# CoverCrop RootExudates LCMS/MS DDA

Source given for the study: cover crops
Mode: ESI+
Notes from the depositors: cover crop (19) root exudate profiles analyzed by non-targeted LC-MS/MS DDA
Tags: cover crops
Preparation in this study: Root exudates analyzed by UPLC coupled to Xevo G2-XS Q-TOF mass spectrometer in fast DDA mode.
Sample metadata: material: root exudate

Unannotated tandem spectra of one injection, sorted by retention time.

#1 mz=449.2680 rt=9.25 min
123.086 474
149.129 542
205.136 660
282.958 762
323.056 474
361.181 508
387.342 474
389.284 745
408.215 999
409.236 762

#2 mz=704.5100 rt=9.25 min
133.086 64
306.128 46
357.133 55
547.349 52
552.106 49
563.504 999
564.509 613
642.236 51
657.352 59
661.317 57

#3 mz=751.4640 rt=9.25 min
83.053 310
151.084 240
266.154 275
415.205 543
416.209 473
417.209 240
603.728 304
669.306 999
669.375 263
671.317 234

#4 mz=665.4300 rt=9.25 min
69.050 687
193.128 666
196.082 853
300.182 999
360.170 666
386.186 916
412.115 624
501.903 853
613.258 875
625.207 843

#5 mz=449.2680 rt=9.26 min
151.160 407
307.205 407
321.226 469
322.204 444
368.295 999
368.317 555
392.255 493
404.229 715
408.147 863
409.282 703

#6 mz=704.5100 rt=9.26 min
357.143 74
358.154 61
373.124 56
563.505 999
564.506 392
564.520 133
623.380 54
664.160 52
681.516 58
697.020 110

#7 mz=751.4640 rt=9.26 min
260.164 161
357.151 233
415.211 169
417.268 192
515.172 173
655.344 192
669.317 856
670.317 999
671.306 304
688.339 184

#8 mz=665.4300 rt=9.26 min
219.131 599
265.113 949
469.257 799
510.230 982
512.829 999
565.650 649
606.359 866
647.381 849
649.251 816
659.892 649

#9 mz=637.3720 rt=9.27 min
108.050 729
350.769 370
393.090 370
402.198 370
427.264 370
519.213 370
535.344 393
548.217 370
597.359 999
608.305 393

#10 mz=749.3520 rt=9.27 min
357.145 184
415.209 999
416.216 213
639.654 62
669.304 54
691.301 92
692.300 51
706.351 49
708.323 51
718.250 52

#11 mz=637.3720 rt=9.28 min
136.067 510
207.063 731
207.073 999
347.167 579
474.369 621
478.858 552
543.288 497
587.186 566
620.206 510
629.359 469

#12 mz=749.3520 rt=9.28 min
99.049 60
238.132 55
357.139 57
357.155 181
415.214 999
416.210 82
416.226 90
691.304 156
708.283 84
708.306 56
